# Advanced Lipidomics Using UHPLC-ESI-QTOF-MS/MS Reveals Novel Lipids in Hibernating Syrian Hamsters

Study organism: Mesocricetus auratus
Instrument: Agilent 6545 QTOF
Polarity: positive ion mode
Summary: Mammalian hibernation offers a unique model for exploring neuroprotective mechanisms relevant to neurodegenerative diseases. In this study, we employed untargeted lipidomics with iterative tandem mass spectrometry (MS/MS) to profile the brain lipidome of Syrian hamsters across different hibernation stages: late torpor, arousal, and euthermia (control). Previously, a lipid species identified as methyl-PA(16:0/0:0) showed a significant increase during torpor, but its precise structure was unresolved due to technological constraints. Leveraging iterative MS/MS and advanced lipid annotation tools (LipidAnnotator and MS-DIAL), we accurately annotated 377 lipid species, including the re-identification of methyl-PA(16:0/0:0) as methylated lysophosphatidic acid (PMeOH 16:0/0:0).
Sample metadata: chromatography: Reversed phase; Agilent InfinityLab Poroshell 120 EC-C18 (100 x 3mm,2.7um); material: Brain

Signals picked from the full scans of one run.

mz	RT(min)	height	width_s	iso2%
131.162	12.36	6.1e2	18	-
668.650	12.36	5.3e2	4	-
172.115	12.36	5.1e2	24	-
671.625	12.36	5.1e2	4	-
658.610	12.36	5.0e2	2	-
1072.840	12.37	8.8e2	2	-
982.783	12.37	7.8e2	3	-
866.706	12.37	7.7e2	2	-
142.140	12.37	5.8e2	9	-
1014.796	12.37	5.8e2	2	-
938.744	12.37	5.5e2	3	-
812.654	12.37	1.2e3	3	-
878.705	12.37	1.1e3	3	-
817.714	12.38	1.4e3	4	-
655.598	12.38	1.2e3	3	-
276.144	12.38	1.0e3	89	-
614.572	12.38	6.5e2	3	-
242.284	12.38	5.5e2	33	-
150.112	12.38	4.5e2	11	-
840.713	12.38	4.5e2	8	-
808.619	12.39	1.4e3	4	-
830.600	12.39	9.1e2	4	-
619.526	12.39	6.5e2	3	-
479.405	12.39	5.3e2	11	-
425.399	12.39	6.1e2	4	-
994.329	12.39	6.0e2	6	73
1035.356	12.39	5.8e2	3	85
384.362	12.39	5.2e2	39	-
323.007	12.39	5.1e2	25	-
818.718	12.40	7.0e2	4	-
853.736	12.41	5.9e2	3	-
810.713	12.43	4.9e2	19	-
196.180	12.43	4.6e2	12	-
664.535	12.44	5.4e2	2	-
388.317	12.44	4.5e2	2	-
449.395	12.44	4.5e2	22	-
1130.314	12.45	2.1e3	3	41
1128.315	12.45	1.7e3	4	-
689.548	12.45	1.6e3	4	21
647.558	12.45	1.2e3	3	-
633.581	12.45	6.4e2	5	-
990.787	12.45	5.9e2	4	-
839.739	12.45	5.6e2	8	-
696.647	12.45	5.1e2	2	-
1048.841	12.45	4.9e2	3	-
709.643	12.45	4.9e2	4	-
715.563	12.45	4.6e2	3	-
621.627	12.45	4.6e2	8	-
663.532	12.46	7.0e2	3	-
1080.796	12.46	6.2e2	3	-
699.592	12.46	5.9e2	6	-
694.633	12.46	5.0e2	3	-
213.045	12.46	4.9e2	5	-
828.684	12.46	4.7e2	7	-
1058.814	12.46	1.7e3	3	26
184.170	12.46	1.7e3	367	-
1116.866	12.46	1.6e3	3	27
853.752	12.46	6.5e2	9	-
607.567	12.46	5.4e2	6	-
1016.803	12.46	4.6e2	3	-
659.595	12.46	4.4e2	4	-
858.694	12.47	9.4e2	6	-
998.826	12.47	7.3e2	3	-
1024.841	12.47	5.7e2	4	-
696.692	12.47	5.5e2	3	-
579.572	12.47	5.5e2	13	-
1102.777	12.47	4.8e2	2	-
143.126	12.47	4.5e2	8	-
734.713	12.48	8.3e2	3	-
852.748	12.48	8.1e2	23	-
966.788	12.48	7.3e2	3	-
940.772	12.48	6.6e2	3	-
666.686	12.48	6.4e2	3	-
119.089	12.48	4.9e2	12	-
1050.856	12.48	4.5e2	4	-
992.801	12.50	5.9e2	4	-
631.563	12.50	5.6e2	5	-
672.625	12.50	9.5e2	3	-
650.643	12.50	8.2e2	4	-
849.677	12.50	7.1e2	3	-
657.581	12.50	6.3e2	5	-
339.001	12.50	4.5e2	16	-
880.722	12.51	6.2e2	2	-
405.368	12.51	4.6e2	26	-
638.627	12.51	1.1e3	24	-
726.644	12.51	6.7e2	6	-
712.682	12.51	5.4e2	3	-
823.663	12.52	4.7e2	3	-
1109.373	12.52	6.6e2	5	96
627.604	12.52	4.5e2	4	-
725.641	12.53	9.4e2	12	-
830.698	12.53	8.0e2	7	-
684.614	12.53	7.2e2	10	-
1068.347	12.53	5.9e2	5	93
937.739	12.53	9.1e2	5	-
1034.813	12.54	1.6e3	3	-
1092.866	12.54	1.4e3	3	28
737.571	12.54	9.9e2	3	-
198.993	12.54	5.3e2	22	-
1056.798	12.54	4.9e2	3	-
732.616	12.55	1.9e3	3	-
185.166	12.55	4.5e2	8	-
851.745	12.56	1.2e3	23	-
753.547	12.56	6.5e2	3	-
1042.847	12.56	9.5e2	3	-
1010.813	12.56	7.7e2	3	-
984.798	12.57	1.0e3	3	-
837.729	12.58	1.1e3	19	-
1068.867	12.58	5.7e2	3	-
1203.334	12.59	1.9e3	3	67
1202.334	12.59	1.4e3	4	-
856.710	12.59	6.0e2	14	-
867.768	12.59	5.3e2	21	-
142.140	12.59	4.6e2	3	-
596.594	12.60	5.9e2	14	-
159.037	12.60	5.3e2	25	-
853.751	12.60	5.0e2	16	-
294.206	12.60	4.5e2	5	-
737.555	12.61	1.5e3	3	20
985.768	12.61	5.0e2	13	-
866.763	12.61	7.1e2	20	-
800.715	12.62	6.7e2	4	-
435.266	12.62	4.6e2	9	-
872.710	12.63	2.0e3	5	-
930.764	12.63	4.5e2	5	-
710.713	12.63	9.0e2	4	-
445.381	12.63	5.8e2	16	-
780.753	12.63	5.1e2	3	-
167.155	12.64	7.9e2	8	-
392.288	12.64	4.5e2	4	-
652.644	12.64	1.1e3	15	-
283.175	12.65	1.2e3	8	-
754.739	12.65	5.8e2	4	-
1183.393	12.65	5.7e2	4	-
1142.366	12.65	4.7e2	4	82
685.624	12.65	8.5e2	5	-
1184.392	12.65	6.9e2	5	65
385.178	12.65	4.9e2	49	-
696.683	12.66	5.5e2	4	-
722.713	12.67	4.8e2	4	-
647.558	12.68	4.4e2	7	-
683.629	12.69	8.0e2	6	-
100.112	12.69	4.9e2	19	-
881.783	12.70	5.9e2	23	-
699.660	12.70	5.1e2	3	-
226.987	12.70	4.5e2	1	-
128.126	12.70	6.6e2	6	-
157.140	12.70	5.9e2	63	-
869.720	12.71	1.0e3	14	-
688.521	12.71	4.8e2	69	-
1276.353	12.71	1.2e3	4	-
1052.873	12.71	7.3e2	3	43
1026.856	12.71	6.2e2	4	-
327.201	12.71	6.0e2	77	-
1016.801	12.71	4.5e2	2	-
879.775	12.72	1.3e3	21	-
968.804	12.72	9.8e2	4	-
994.819	12.72	7.3e2	4	-
311.008	12.73	4.6e2	3	-
100.076	12.73	5.3e2	8	-
865.761	12.74	1.2e3	22	-
870.723	12.74	6.9e2	9	-
696.650	12.75	5.5e2	9	-
717.578	12.76	5.9e2	4	-
812.655	12.76	1.7e3	3	-
795.628	12.76	9.2e2	3	-
1013.797	12.77	7.9e2	11	41
817.610	12.77	7.7e2	3	-
1258.412	12.77	7.0e2	5	70
395.356	12.77	5.0e2	28	-
326.378	12.78	1.7e3	328	-
182.165	12.78	6.5e2	91	-
1257.411	12.78	4.5e2	4	-
880.779	12.80	8.4e2	20	-
737.550	12.81	4.9e2	8	-
721.624	12.81	1.1e3	3	-
164.128	12.82	5.5e2	52	-
100.112	12.82	5.0e2	15	-
399.022	12.82	4.5e2	8	-
736.729	12.83	4.7e2	6	-
753.672	12.83	1.1e3	11	-
893.792	12.83	6.9e2	16	-
506.389	12.83	5.3e2	67	-
950.771	12.84	1.1e3	3	-
712.645	12.84	6.5e2	6	-
351.001	12.84	5.8e2	76	-
131.162	12.84	5.1e2	17	-
607.603	12.85	4.8e2	17	-
1350.370	12.86	1.1e3	4	-
725.653	12.86	8.4e2	6	-
128.126	12.86	5.5e2	6	-
213.045	12.86	4.9e2	28	-
242.283	12.86	4.7e2	5	-
325.227	12.86	4.5e2	12	-
951.755	12.87	1.4e3	2	33
165.965	12.87	5.9e2	52	-
738.660	12.87	4.8e2	4	-
172.115	12.87	4.6e2	11	-
383.330	12.88	8.5e2	4	-
861.675	12.88	6.3e2	4	-
